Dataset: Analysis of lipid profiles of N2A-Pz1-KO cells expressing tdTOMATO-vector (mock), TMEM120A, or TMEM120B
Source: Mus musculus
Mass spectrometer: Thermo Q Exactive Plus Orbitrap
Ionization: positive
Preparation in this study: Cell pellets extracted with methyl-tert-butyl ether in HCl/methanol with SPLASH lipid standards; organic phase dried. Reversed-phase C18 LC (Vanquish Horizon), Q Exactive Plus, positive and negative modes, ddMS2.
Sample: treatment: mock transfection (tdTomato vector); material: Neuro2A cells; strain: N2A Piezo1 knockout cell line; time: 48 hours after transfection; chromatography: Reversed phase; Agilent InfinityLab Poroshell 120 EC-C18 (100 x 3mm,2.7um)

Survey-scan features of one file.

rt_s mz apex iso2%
877 850.6309 5.9e5 -
877 856.6775 4.7e5 -
877 908.2560 3.4e5 -
877 698.6282 2.2e5 -
877 541.5186 2.1e5 -
877 742.6183 1.9e5 -
877 747.6313 1.4e5 -
877 486.3546 8.7e4 -
877 538.5553 8.1e4 -
878 666.6026 6.7e5 -
878 834.6775 2.1e5 -
878 653.9989 1.4e5 -
878 795.6882 1.2e5 -
878 576.5042 1.1e5 -
878 646.5482 1.1e5 -
878 552.5708 7.8e4 -
878 509.5480 6.7e5 -
878 644.5601 4.9e5 -
878 906.2579 4.6e5 -
878 621.5444 3.6e5 -
878 722.6284 1.6e5 -
878 985.5882 1.6e5 -
878 553.6024 1.2e5 -
878 716.6024 1.2e5 -
878 640.6225 9.5e4 -
879 620.5605 4.2e5 -
879 406.2793 2.4e5 -
879 810.6341 1.2e5 -
879 600.5555 5.4e5 -
879 805.6767 4.6e5 -
879 708.6490 2.9e5 -
879 565.5182 1.1e5 -
879 646.0098 7.5e4 -
880 668.5294 3.9e5 -
880 595.6494 3.9e5 -
880 593.5970 3.3e5 -
880 722.6648 1.6e5 -
880 827.6348 1.5e5 -
880 625.6601 1.5e5 -
880 869.5997 1.4e5 -
880 674.5927 1.4e5 -
880 605.5398 8.7e4 -
880 837.6805 6.6e5 -
880 650.5707 3.5e5 -
880 609.6649 3.4e5 -
880 988.7928 1.9e5 -
880 732.6489 1.5e5 -
880 640.6980 1.3e5 -
880 835.6816 1.3e5 -
880 626.6826 1.1e5 -
881 552.5142 6.3e5 -
881 969.5934 6.0e5 16
881 634.6124 4.1e5 -
881 825.6525 4.0e5 -
881 853.6858 2.2e5 -
881 581.5973 1.4e5 -
881 699.6315 1.3e5 -
881 736.6593 1.1e5 -
881 1069.5869 1.0e5 -
881 561.5232 8.6e4 -
881 692.6542 7.4e4 -
881 594.6003 1.5e5 -
881 461.3661 1.4e5 -
881 610.6595 1.1e5 -
881 639.6752 9.8e4 -
881 720.5533 9.3e4 -
882 904.7353 2.9e5 -
882 878.7193 2.6e5 -
882 826.6316 2.4e5 -
882 582.6287 2.1e5 -
882 794.6845 1.7e5 -
882 670.5760 1.2e5 -
882 693.5420 8.4e4 -
882 882.6925 8.4e4 -
882 808.6185 7.5e4 -
882 647.5795 2.9e5 -
882 510.5513 1.2e5 -
883 567.5342 1.5e5 -
883 591.5343 1.1e5 -
883 625.6792 5.0e5 -
883 981.2772 2.5e5 -
883 595.6239 9.3e4 -
883 388.2112 7.5e4 -
884 646.5762 6.1e5 -
884 639.6948 5.1e5 -
884 867.6634 3.7e5 -
884 790.6677 3.4e5 -
884 476.4174 2.9e5 -
884 893.6802 2.5e5 -
884 629.5496 2.4e5 -
884 558.5446 2.1e5 -
884 879.7226 1.8e5 -
884 709.7170 1.5e5 -
884 676.5863 1.4e5 -
884 434.3107 9.3e4 -
884 839.6869 8.6e4 -
884 589.9474 7.7e4 -
885 639.5905 6.0e5 -
885 832.6440 2.5e5 -
885 980.2767 2.4e5 -
885 918.6936 1.8e5 -
885 562.5184 1.6e5 -
885 532.5448 1.5e5 -
885 744.7068 1.3e5 -
885 604.6018 4.9e5 -
885 841.7145 4.7e5 -
885 553.4585 4.6e5 -
885 852.6813 3.3e5 -
885 624.6189 3.1e5 -
885 419.3512 2.3e5 -
885 768.6282 1.9e5 -
885 876.6448 1.5e5 -
886 892.6771 4.0e5 -
886 982.2751 2.2e5 -
886 791.6709 2.0e5 -
886 420.3183 1.9e5 -
886 360.1799 1.9e5 -
886 830.7177 1.6e5 -
886 372.3183 1.2e5 -
886 604.5658 1.2e5 -
886 724.7361 8.2e4 -
886 642.6034 4.1e5 43
886 618.5812 2.1e5 -
886 657.6019 2.0e5 -
886 563.5867 1.8e5 -
886 919.6964 1.4e5 -
886 855.7019 1.3e5 -
886 710.7204 9.8e4 -
886 585.5642 8.0e4 -
887 619.5264 6.7e5 -
887 652.5865 6.6e5 -
887 670.6100 3.7e5 -
887 531.4768 2.6e5 -
887 684.6492 2.5e5 -
887 554.4620 1.8e5 -
887 758.7222 1.3e5 -
887 715.6267 1.3e5 -
887 409.2368 8.8e4 -
887 697.5966 8.6e4 -
887 745.7097 8.4e4 -
887 816.6839 4.7e5 -
887 749.7483 3.8e5 -
887 647.5604 1.7e5 -
887 723.7329 1.6e5 -
887 698.6650 1.6e5 -
887 522.5604 1.6e5 -
887 848.6892 1.5e5 -
887 594.5085 1.4e5 -
888 758.6495 6.1e5 -
888 666.5915 5.7e5 -
888 829.6510 3.4e5 -
888 854.6988 2.4e5 -
888 617.5805 1.7e5 -
888 619.5846 1.2e5 -
888 760.6556 1.1e5 -
888 651.6365 1.1e5 -
888 540.5339 9.5e4 -
888 559.5529 9.0e4 -
888 752.5633 8.2e4 -
888 877.6496 7.9e4 -
888 669.5420 4.4e5 -
888 631.6207 4.1e5 -
888 597.5447 4.1e5 -
888 735.7326 3.9e5 -
888 314.2765 3.6e5 -
888 744.6340 1.4e5 -
888 304.2477 1.1e5 -
888 643.6420 1.0e5 -
888 696.6492 1.0e5 -
889 700.6440 6.7e5 -
889 853.6498 6.3e5 -
889 460.3627 4.5e5 -
889 829.7138 2.4e5 -
889 817.6862 2.0e5 -
889 948.7249 1.4e5 -
889 833.6473 1.4e5 -
889 316.3204 1.2e5 -
889 628.6235 9.0e4 -
889 547.4715 8.5e4 -
889 720.5529 8.4e4 -
889 714.6232 2.6e5 -
889 832.6779 2.1e5 -
889 705.5993 2.0e5 -
889 315.1221 1.2e5 -
889 371.2041 1.1e5 -
889 472.4355 1.1e5 -
889 699.6683 8.3e4 -
890 668.6190 6.7e5 -
890 622.5767 3.0e5 -
890 628.5501 2.9e5 -
890 584.5607 2.2e5 -
890 833.2396 9.7e4 -
890 812.6512 7.9e4 -
890 580.5374 6.4e5 -
890 828.6476 5.7e5 -
890 646.5455 4.7e5 -
890 691.6056 4.1e5 -
890 583.5563 3.5e5 -
890 642.6382 2.7e5 -
890 607.5556 1.2e5 -
890 523.5192 1.0e5 -
891 759.6528 2.9e5 -
891 637.6320 2.9e5 -
891 724.6803 1.8e5 -
891 878.6627 1.5e5 -
891 693.6858 1.2e5 -
891 878.6980 1.1e5 -
891 654.6385 8.6e4 -
891 623.5602 4.4e5 -
891 367.3201 2.0e5 -
891 790.6676 1.7e5 -
891 1054.2958 1.5e5 75
891 618.6174 1.3e5 -
891 610.5761 8.3e4 -
892 1013.6197 6.4e5 19
892 588.4979 5.1e5 -
892 999.6314 4.1e5 -
892 710.6649 2.9e5 -
892 668.6541 2.4e5 -
892 1019.6068 2.0e5 -
892 678.6021 1.8e5 -
892 833.6812 1.5e5 -
892 1015.6547 1.3e5 -
892 596.5971 1.3e5 -
892 785.6685 1.1e5 -
892 915.6615 9.9e4 -
892 706.6026 9.5e4 -
892 777.6935 9.1e4 -
892 534.4513 8.7e4 -
892 907.2594 8.5e4 -
892 897.6311 5.6e5 16
892 897.7125 4.6e5 -
892 1016.8241 1.7e5 -
892 1098.7452 1.5e5 -
892 1085.7327 1.1e5 -
892 647.5484 1.0e5 -
892 726.6596 9.8e4 -
892 1071.5830 9.7e4 -
892 703.5737 9.5e4 -
892 416.3728 7.6e4 -
893 762.6370 4.5e5 -
893 551.5868 3.1e5 -
893 616.5290 1.2e5 -
893 1058.6776 8.2e4 -
893 1014.6514 3.5e5 -
893 1097.6185 3.4e5 -
893 628.5871 2.6e5 -
893 921.7125 1.4e5 -
893 1020.6097 1.2e5 -
893 669.6577 1.2e5 -
893 1030.6465 1.0e5 -
894 672.5915 4.1e5 -
894 1042.6829 2.6e5 -
894 638.7011 2.5e5 -
894 1084.7299 2.2e5 -
894 914.6577 2.1e5 -
894 885.7124 1.8e5 -
894 770.6495 1.8e5 -
894 776.6895 1.6e5 -
894 590.5139 1.3e5 -
894 582.6372 1.1e5 -
894 580.6022 9.2e4 -
894 791.5614 7.7e4 -
894 641.5546 1.6e5 -
894 1017.8275 1.2e5 -
894 654.5659 8.7e4 -
895 630.5517 1.1e5 -
895 1130.3134 8.5e4 -
895 847.6238 8.3e4 -
895 550.6281 8.0e4 -
895 600.5826 5.9e5 -
895 679.4297 3.5e5 -
895 884.7090 3.2e5 -
895 533.8839 2.8e5 -
895 581.6334 2.5e5 -
895 589.5546 2.1e5 -
895 814.6673 1.7e5 -
895 855.6663 1.5e5 -
895 662.6436 1.3e5 -
895 609.6281 1.2e5 -
895 771.6528 1.0e5 -
895 1188.1552 9.8e4 -
895 762.3071 8.2e4 -
895 1042.8395 7.2e4 -
896 631.5642 4.6e5 -
896 640.5514 3.7e5 -
896 693.6214 3.0e5 -
896 649.5952 2.8e5 -
896 568.6125 1.8e5 -
896 1102.1739 1.6e5 -
896 840.7275 1.3e5 -
896 1120.1293 1.3e5 -
896 551.5392 1.2e5 -
896 671.5575 3.8e5 -
896 575.5027 3.4e5 -
896 569.5498 2.5e5 -
896 833.7080 1.6e5 -
896 649.5762 1.4e5 -
896 558.5578 1.3e5 -
896 1099.7489 1.0e5 -
896 736.6804 9.9e4 -
896 324.3619 9.7e4 -
896 653.6910 8.8e4 -
897 654.6023 4.4e5 -
897 895.6957 4.1e5 -
897 624.6856 2.9e5 -
897 669.7326 1.3e5 -
897 1146.1446 1.2e5 -
897 860.6759 8.5e4 -
897 648.5920 5.6e5 -
897 610.6598 5.0e5 -
897 1101.1709 1.9e5 -
898 1130.1976 5.0e5 37
898 843.7301 3.1e5 -
898 623.6554 2.3e5 -
898 613.5949 1.0e5 -
899 668.6071 5.8e5 -
899 800.6873 1.7e5 -
899 576.5064 1.6e5 -
899 595.5654 1.2e5 -
899 626.5980 1.1e5 -
899 692.6180 5.1e5 -
899 672.6255 3.0e5 -
899 906.7509 1.2e5 -
900 587.5845 5.7e5 -
900 737.7483 4.4e5 -
900 560.5761 4.1e5 -
900 920.7093 2.6e5 -
900 854.6623 2.3e5 -
900 370.4038 1.1e5 -
900 353.1742 1.0e5 -
900 976.7564 1.0e5 -
900 796.6651 9.0e4 -
900 844.7327 1.5e5 -
901 702.6598 4.2e5 -
901 752.7676 2.2e5 -
901 658.6344 2.0e5 -
901 680.6177 1.9e5 -
901 634.6504 1.4e5 -
901 707.6150 1.1e5 -
901 791.6359 9.2e4 -
901 559.5918 8.3e4 -
901 586.5760 3.1e5 -
901 932.7663 1.0e5 -
901 850.7049 8.4e4 -
902 635.5577 1.5e5 -
902 880.6774 1.3e5 -
902 677.6627 1.2e5 -
902 1071.5827 1.0e5 -
902 1120.0722 7.6e4 -
902 612.5916 2.7e5 -
902 673.6289 1.6e5 -
902 586.5907 1.1e5 -
902 695.7012 1.1e5 -
902 634.6389 9.9e4 -
902 876.7215 9.8e4 -
902 819.7020 9.5e4 -
902 946.7240 8.6e4 -
902 681.6209 8.4e4 -
902 753.7707 8.4e4 -
903 751.7640 4.4e5 -
903 650.6079 2.3e5 -
903 563.9153 1.9e5 -
903 613.5760 1.2e5 -
903 660.5914 1.1e5 -
903 336.3256 9.0e4 -
903 676.6591 2.4e5 -
903 657.6214 2.4e5 -
903 844.7134 1.7e5 -
903 1149.1642 1.5e5 -
903 555.4768 1.3e5 -
903 700.6805 1.1e5 -
903 857.6823 1.1e5 -
903 671.6381 8.9e4 -
903 638.6069 8.2e4 -
903 1121.0747 7.5e4 -
904 540.4771 6.7e5 -
904 632.5596 6.0e5 -
904 674.6072 5.3e5 -
904 786.6810 3.4e5 -
904 738.7520 2.0e5 -
904 601.5184 1.7e5 -
904 804.7213 1.1e5 -
904 523.4507 9.0e4 -
904 589.9473 8.0e4 -
904 670.6227 3.5e5 -
904 609.4845 2.3e5 -
904 688.6227 1.9e5 -
904 728.6756 1.8e5 -
904 772.6656 1.5e5 -
904 651.6115 1.3e5 -
904 1148.1604 1.3e5 -
904 551.5504 1.3e5 -
905 649.6105 3.4e5 -
905 647.5581 2.5e5 -
905 790.6681 1.2e5 -
905 651.5916 9.4e4 -
905 753.6122 8.1e4 -
905 633.5639 3.1e5 -
905 766.5797 8.4e4 -
